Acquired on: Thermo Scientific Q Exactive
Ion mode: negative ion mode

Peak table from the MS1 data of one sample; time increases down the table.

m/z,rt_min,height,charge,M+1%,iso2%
220.945,5.50,3.9e4,-,-,-
278.986,5.50,3.2e4,-,-,-
114.936,5.51,2.9e5,-,-,-
135.030,5.51,1.6e5,-,-,-
165.041,5.51,6.4e4,-,-,-
154.947,5.51,3.2e4,-,-,-
156.912,5.52,1.8e5,-,-,-
162.940,5.52,1.5e5,-,-,-
82.041,5.52,9.2e4,-,-,-
137.036,5.52,8.7e4,-,-,-
112.923,5.52,6.9e4,-,-,-
158.911,5.52,5.0e4,-,-,-
376.906,5.52,4.5e4,-,-,-
137.072,5.52,3.2e4,-,-,-
113.061,5.53,3.2e5,-,-,-
105.955,5.53,1.8e5,-,-,-
168.067,5.53,1.6e5,-,-,-
363.203,5.53,1.6e5,-,-,-
264.094,5.53,1.6e5,-,-,-
305.161,5.53,1.5e5,-,-,-
317.160,5.53,1.2e5,-,-,-
215.051,5.53,1.0e5,-,-,-
361.187,5.53,9.7e4,-,-,-
275.150,5.53,8.2e4,-,-,-
179.918,5.53,7.5e4,-,-,-
137.061,5.53,7.3e4,-,-,-
352.213,5.53,7.0e4,-,-,-
299.150,5.53,7.0e4,-,-,-
321.155,5.53,7.0e4,-,-,-
347.171,5.53,6.9e4,-,-,-
331.176,5.53,6.7e4,-,-,-
95.050,5.53,6.3e4,-,-,-
110.025,5.53,5.9e4,-,-,-
99.047,5.53,5.8e4,-,-,-
156.067,5.53,4.4e4,-,-,-
153.092,5.53,4.2e4,-,-,-
109.030,5.53,3.6e4,-,-,-
139.051,5.53,3.4e4,-,-,-
153.056,5.53,3.2e4,-,-,-
141.070,5.54,3.2e5,-,-,-
459.327,5.54,2.3e5,-,-,-
352.030,5.54,1.6e5,-,-,-
385.040,5.54,1.3e5,-,-,-
421.244,5.54,1.1e5,-,-,-
333.156,5.54,1.0e5,-,-,-
419.228,5.54,9.1e4,-,-,-
391.198,5.54,7.5e4,-,-,-
182.955,5.54,6.8e4,-,-,-
354.028,5.54,6.3e4,-,-,-
124.040,5.54,4.6e4,-,-,-
154.051,5.54,3.7e4,-,-,-
177.092,5.54,2.9e4,-,-,-
134.944,5.55,3.0e5,-,-,-
392.937,5.55,1.4e5,-,-,-
244.113,5.55,6.0e4,-,-,-
387.038,5.55,5.3e4,-,-,-
134.945,5.55,4.9e4,-,-,-
314.980,5.56,2.9e5,-,-,-
426.877,5.56,5.6e4,-,-,-
299.002,5.57,1.7e5,-,-,-
338.929,5.57,1.7e5,-,-,-
239.997,5.57,1.4e5,-,-,-
786.785,5.57,1.4e5,-,-,-
219.006,5.57,1.1e5,-,-,-
490.857,5.57,9.6e4,-,-,-
328.900,5.57,9.4e4,-,-,-
826.856,5.57,8.0e4,-,-,-
608.911,5.57,6.8e4,-,-,-
453.896,5.57,6.3e4,-,-,-
301.000,5.57,4.8e4,-,-,-
632.881,5.57,4.7e4,-,-,-
648.855,5.58,2.7e5,-,-,-
630.902,5.58,2.4e5,-,-,-
337.974,5.58,2.4e5,1,22,-
352.734,5.58,1.9e5,-,-,-
97.977,5.58,1.6e5,-,-,-
784.788,5.58,1.5e5,-,-,-
884.762,5.58,8.6e4,-,-,-
172.986,5.58,6.8e4,-,-,-
159.965,5.59,2.9e5,-,-,-
454.918,5.59,2.7e5,1,19,-
352.730,5.59,1.9e5,-,-,-
353.156,5.59,1.8e5,-,-,-
508.886,5.59,1.6e5,-,-,-
158.970,5.59,1.6e5,-,-,-
632.899,5.59,1.1e5,-,-,-
728.878,5.59,1.1e5,-,-,-
258.964,5.59,1.1e5,-,-,-
436.906,5.59,1.0e5,-,-,-
139.976,5.59,7.8e4,-,-,-
494.956,5.59,7.8e4,-,-,-
490.914,5.59,7.4e4,-,-,-
450.615,5.59,7.0e4,-,-,-
145.969,5.59,6.5e4,-,-,-
451.226,5.59,6.2e4,-,-,-
354.729,5.59,4.8e4,-,-,-
355.156,5.59,3.7e4,-,-,-
452.901,5.60,3.4e5,1,16,26
412.957,5.60,2.3e5,-,-,-
353.159,5.60,1.8e5,-,-,-
354.924,5.60,1.7e5,-,-,-
842.830,5.60,1.6e5,1,33,55
552.894,5.60,1.5e5,-,-,-
510.934,5.60,1.4e5,-,-,-
552.876,5.60,1.3e5,-,-,-
650.853,5.60,1.0e5,-,-,-
114.980,5.60,9.9e4,-,-,-
882.763,5.60,9.3e4,-,-,-
735.799,5.60,8.3e4,-,-,-
355.919,5.60,7.1e4,-,-,-
604.865,5.60,6.9e4,-,-,-
451.230,5.60,6.9e4,-,-,-
746.832,5.60,6.5e4,-,-,-
670.836,5.60,6.2e4,-,-,-
730.876,5.60,5.4e4,-,-,-
686.811,5.61,2.8e5,1,30,53
550.879,5.61,2.7e5,-,-,-
588.834,5.61,1.6e5,-,-,-
294.903,5.61,1.1e5,-,-,-
396.979,5.61,9.7e4,-,-,-
650.871,5.61,7.5e4,-,-,-
785.788,5.61,6.2e4,-,-,-
590.832,5.61,5.8e4,-,-,-
137.996,5.61,5.7e4,-,-,-
171.006,5.61,5.2e4,-,-,-
230.923,5.61,3.0e4,-,-,-
158.925,5.62,2.4e5,-,-,-
158.057,5.62,1.8e5,-,-,-
240.952,5.62,1.1e5,-,-,-
156.969,5.63,3.0e5,-,-,-
120.038,5.63,7.6e4,-,-,-
212.957,5.63,6.5e4,-,-,-
156.956,5.63,5.9e4,-,-,-
437.949,5.63,4.5e4,-,-,-
356.922,5.63,4.3e4,-,-,-
940.806,5.63,4.0e4,-,-,-
157.062,5.63,3.9e4,-,-,-
155.083,5.63,3.1e4,-,-,-
240.992,5.64,1.5e5,-,-,-
256.947,5.64,5.8e4,-,-,-
394.935,5.64,3.9e4,-,-,-
768.813,5.64,3.9e4,-,-,-
156.962,5.65,1.5e5,-,-,-
572.860,5.65,4.8e4,-,-,-
149.061,5.65,4.3e4,-,-,-
392.880,5.66,1.5e5,-,-,-
156.971,5.66,8.1e4,-,-,-
516.950,5.66,6.4e4,-,-,-
217.107,5.66,4.6e4,-,-,-
343.176,5.66,4.0e4,-,-,-
418.974,5.67,1.5e5,-,-,-
419.229,5.67,9.8e4,-,-,-
433.244,5.67,8.2e4,-,-,-
205.989,5.67,7.0e4,-,-,-
405.213,5.67,4.9e4,-,-,-
333.192,5.67,4.1e4,-,-,-
83.049,5.67,3.9e4,-,-,-
379.234,5.67,3.5e4,-,-,-
97.066,5.68,1.8e5,-,-,-
294.960,5.68,8.3e4,-,-,-
182.955,5.68,8.2e4,-,-,-
243.124,5.68,5.5e4,-,-,-
393.213,5.68,5.0e4,-,-,-
136.967,5.68,4.2e4,-,-,-
403.264,5.68,4.1e4,-,-,-
165.067,5.68,3.8e4,-,-,-
233.103,5.68,3.8e4,-,-,-
401.218,5.68,3.4e4,-,-,-
154.088,5.68,2.8e4,-,-,-
459.327,5.69,2.7e5,1,37,-
180.957,5.69,1.9e5,-,-,-
159.053,5.69,1.2e5,-,-,-
437.239,5.69,1.1e5,-,-,-
361.187,5.69,1.1e5,-,-,-
118.041,5.69,1.0e5,-,-,-
519.347,5.69,8.8e4,1,30,-
352.213,5.69,8.6e4,-,-,-
333.156,5.69,8.1e4,-,-,-
321.155,5.69,7.7e4,-,-,-
137.061,5.69,7.4e4,-,-,-
477.270,5.69,7.0e4,-,-,-
461.276,5.69,6.9e4,-,-,-
346.260,5.69,6.5e4,-,-,-
495.281,5.69,6.3e4,-,-,-
217.108,5.69,6.2e4,-,-,-
90.019,5.69,6.1e4,-,-,-
347.171,5.69,6.0e4,-,-,-
94.030,5.69,5.9e4,-,-,-
273.134,5.69,5.7e4,-,-,-
357.192,5.69,5.4e4,-,-,-
235.974,5.69,5.3e4,-,-,-
359.171,5.69,5.3e4,-,-,-
451.255,5.69,5.3e4,-,-,-
377.218,5.69,5.2e4,-,-,-
463.255,5.69,5.2e4,-,-,-
303.181,5.69,5.0e4,-,-,-
213.150,5.69,5.0e4,-,-,-
321.192,5.69,4.9e4,-,-,-
447.260,5.69,4.9e4,-,-,-
139.077,5.69,4.8e4,-,-,-
183.066,5.69,4.7e4,-,-,-
491.286,5.69,4.6e4,-,-,-
319.176,5.69,4.5e4,-,-,-
415.234,5.69,4.4e4,-,-,-
185.093,5.69,4.4e4,-,-,-
245.103,5.69,4.3e4,-,-,-
125.097,5.69,4.3e4,-,-,-
136.052,5.69,4.3e4,-,-,-
387.203,5.69,4.3e4,-,-,-
165.041,5.69,4.2e4,-,-,-
329.161,5.69,4.2e4,-,-,-
186.017,5.69,4.0e4,-,-,-
319.140,5.69,4.0e4,-,-,-
183.060,5.69,4.0e4,-,-,-
152.047,5.69,3.9e4,-,-,-
168.030,5.69,3.8e4,-,-,-
507.280,5.69,3.8e4,-,-,-
125.061,5.69,3.7e4,-,-,-
511.275,5.69,3.7e4,-,-,-
289.129,5.69,3.6e4,-,-,-
219.087,5.69,3.4e4,-,-,-
347.208,5.69,3.4e4,-,-,-
361.223,5.69,3.2e4,-,-,-
154.063,5.69,3.1e4,-,-,-
421.208,5.69,3.0e4,-,-,-
211.134,5.69,3.0e4,-,-,-
105.046,5.69,3.0e4,-,-,-
201.113,5.69,3.0e4,-,-,-
345.156,5.69,2.9e4,-,-,-
91.030,5.69,2.9e4,-,-,-
113.061,5.69,3.2e5,-,-,-
108.013,5.69,2.2e5,-,-,-
363.203,5.69,2.1e5,-,-,-
150.002,5.69,1.7e5,-,-,-
105.955,5.69,1.7e5,-,-,-
99.045,5.69,1.6e5,-,-,-
168.067,5.69,1.6e5,-,-,-
305.161,5.69,1.5e5,-,-,-
379.197,5.69,1.4e5,-,-,-
311.169,5.69,1.4e5,-,-,-
259.119,5.69,1.4e5,-,-,-
224.165,5.69,1.2e5,-,-,-
317.160,5.69,1.1e5,1,23,-
215.051,5.69,1.1e5,-,-,-
421.244,5.69,1.1e5,-,-,-
299.150,5.69,1.0e5,-,-,-
325.184,5.69,9.8e4,1,23,37
375.202,5.69,9.7e4,-,-,-
241.108,5.69,9.2e4,-,-,-
391.197,5.69,9.2e4,-,-,-
150.056,5.69,8.3e4,-,-,-
177.077,5.69,8.3e4,-,-,-
331.176,5.69,8.0e4,-,-,-
111.045,5.69,7.9e4,-,-,-
137.036,5.69,7.7e4,-,-,-
293.176,5.69,7.3e4,-,-,-
403.234,5.69,7.0e4,-,-,-
277.129,5.69,6.9e4,-,-,-
275.150,5.69,6.7e4,-,-,-
301.166,5.69,6.6e4,-,-,-
99.047,5.69,6.5e4,-,-,-
335.171,5.69,6.5e4,-,-,-
148.907,5.69,6.5e4,-,-,-
449.239,5.69,6.2e4,-,-,-
204.968,5.69,6.0e4,-,-,-
124.052,5.69,5.8e4,-,-,-
435.260,5.69,5.6e4,-,-,-
373.187,5.69,5.6e4,-,-,-
195.103,5.69,5.5e4,-,-,-
213.077,5.69,5.5e4,-,-,-
345.192,5.69,5.4e4,-,-,-
435.223,5.69,5.3e4,-,-,-
158.058,5.69,5.3e4,-,-,-
151.051,5.69,5.2e4,-,-,-
479.286,5.69,5.2e4,-,-,-
535.312,5.69,5.1e4,-,-,-
203.092,5.69,5.1e4,-,-,-
221.155,5.69,4.9e4,-,-,-
183.005,5.69,4.8e4,-,-,-
315.145,5.69,4.8e4,-,-,-
417.213,5.69,4.8e4,-,-,-
184.098,5.69,4.7e4,-,-,-
124.040,5.69,4.7e4,-,-,-
110.036,5.69,4.7e4,-,-,-
167.071,5.69,4.7e4,-,-,-
431.229,5.69,4.6e4,-,-,-
291.145,5.69,4.6e4,-,-,-
389.218,5.69,4.5e4,-,-,-
201.077,5.69,4.5e4,-,-,-
245.043,5.69,4.5e4,-,-,-
475.254,5.69,4.1e4,-,-,-
123.049,5.69,4.1e4,-,-,-
235.181,5.69,4.1e4,-,-,-
153.093,5.69,3.8e4,-,-,-
493.265,5.69,3.7e4,-,-,-
175.061,5.69,3.7e4,-,-,-
139.051,5.69,3.7e4,-,-,-
121.066,5.69,3.6e4,-,-,-
461.239,5.69,3.6e4,-,-,-
151.076,5.69,3.4e4,-,-,-
248.973,5.69,3.3e4,-,-,-
112.052,5.69,3.2e4,-,-,-
164.035,5.69,3.2e4,-,-,-
165.997,5.69,3.0e4,-,-,-
377.182,5.69,3.0e4,-,-,-
163.040,5.69,3.0e4,-,-,-
170.082,5.69,2.9e4,-,-,-
315.181,5.69,2.8e4,-,-,-
257.139,5.69,2.8e4,-,-,-
285.182,5.69,2.8e4,-,-,-
215.092,5.70,6.8e4,-,-,-
106.041,5.70,5.8e4,-,-,-
253.086,5.70,5.6e4,-,-,-
122.061,5.70,5.4e4,-,-,-
166.051,5.70,4.6e4,-,-,-
108.046,5.70,4.5e4,-,-,-
87.020,5.70,4.4e4,-,-,-
161.082,5.70,3.9e4,-,-,-
124.007,5.70,3.2e4,-,-,-
474.883,5.70,3.1e4,-,-,-
153.056,5.70,3.0e4,-,-,-
138.056,5.70,2.8e4,-,-,-
165.055,5.70,2.8e4,-,-,-
281.108,5.71,3.0e5,-,-,-
130.061,5.71,1.9e5,-,-,-
186.104,5.71,1.7e5,-,-,-
179.919,5.71,1.1e5,-,-,-
137.025,5.71,1.1e5,-,-,-
113.025,5.71,1.1e5,-,-,-
256.236,5.71,6.7e4,-,-,-
136.040,5.71,6.1e4,-,-,-
144.046,5.71,6.0e4,-,-,-
158.910,5.71,5.4e4,-,-,-
181.917,5.71,5.4e4,-,-,-
145.087,5.71,5.0e4,-,-,-
206.942,5.71,3.9e4,-,-,-
195.077,5.71,3.4e4,-,-,-
118.030,5.71,3.2e4,-,-,-
136.991,5.71,3.1e4,-,-,-
112.041,5.72,8.5e4,-,-,-
95.025,5.72,8.4e4,-,-,-
128.045,5.72,8.0e4,-,-,-
116.044,5.72,6.3e4,-,-,-
99.009,5.72,5.6e4,-,-,-
251.097,5.72,4.4e4,-,-,-
181.135,5.72,3.8e4,-,-,-
187.061,5.72,3.1e4,-,-,-
114.936,5.73,3.4e5,-,-,-
138.020,5.73,2.2e5,-,-,-
145.051,5.73,1.9e5,-,-,-
148.907,5.73,1.6e5,-,-,-
126.056,5.73,1.5e5,-,-,-
82.030,5.73,6.7e4,-,-,-
156.001,5.73,6.1e4,-,-,-
215.838,5.73,5.6e4,-,-,-
376.906,5.73,4.4e4,-,-,-
217.108,5.73,3.5e4,-,-,-
134.866,5.74,3.3e5,-,-,-
180.924,5.74,3.0e5,-,-,-
136.863,5.74,2.8e5,-,-,-
171.958,5.74,2.7e5,-,-,-
155.874,5.74,2.4e5,-,-,-
94.981,5.74,2.2e5,-,-,-
74.024,5.74,1.8e5,-,-,-
174.992,5.74,1.8e5,-,-,-
165.038,5.74,1.4e5,-,-,-
173.956,5.74,1.2e5,-,-,-
88.040,5.74,1.2e5,-,-,-
219.002,5.74,1.2e5,-,-,-
136.862,5.74,8.9e4,-,-,-
243.010,5.74,8.6e4,-,-,-
157.872,5.74,7.6e4,-,-,-
135.971,5.74,5.6e4,-,-,-
251.071,5.74,5.5e4,-,-,-
195.051,5.74,5.3e4,-,-,-
278.929,5.74,5.3e4,-,-,-
172.958,5.74,5.2e4,-,-,-
72.993,5.74,4.5e4,-,-,-
166.015,5.74,4.4e4,-,-,-
160.949,5.74,3.3e4,-,-,-
156.067,5.74,3.0e4,-,-,-
158.072,5.74,3.0e4,-,-,-
94.965,5.74,2.8e4,-,-,-
104.021,5.75,2.8e5,-,-,-
158.939,5.75,2.3e5,-,-,-
116.935,5.75,1.3e5,-,-,-
116.929,5.75,1.3e5,-,-,-
119.976,5.75,1.3e5,-,-,-
123.057,5.75,1.1e5,-,-,-
128.035,5.75,8.4e4,-,-,-
159.066,5.75,8.4e4,-,-,-
82.041,5.75,8.3e4,-,-,-
72.009,5.75,7.1e4,-,-,-
164.042,5.75,7.0e4,-,-,-
71.013,5.75,4.9e4,-,-,-
159.939,5.75,4.0e4,-,-,-
231.087,5.75,3.9e4,-,-,-
150.921,5.75,3.4e4,-,-,-
103.025,5.75,3.4e4,-,-,-
137.072,5.75,2.8e4,-,-,-
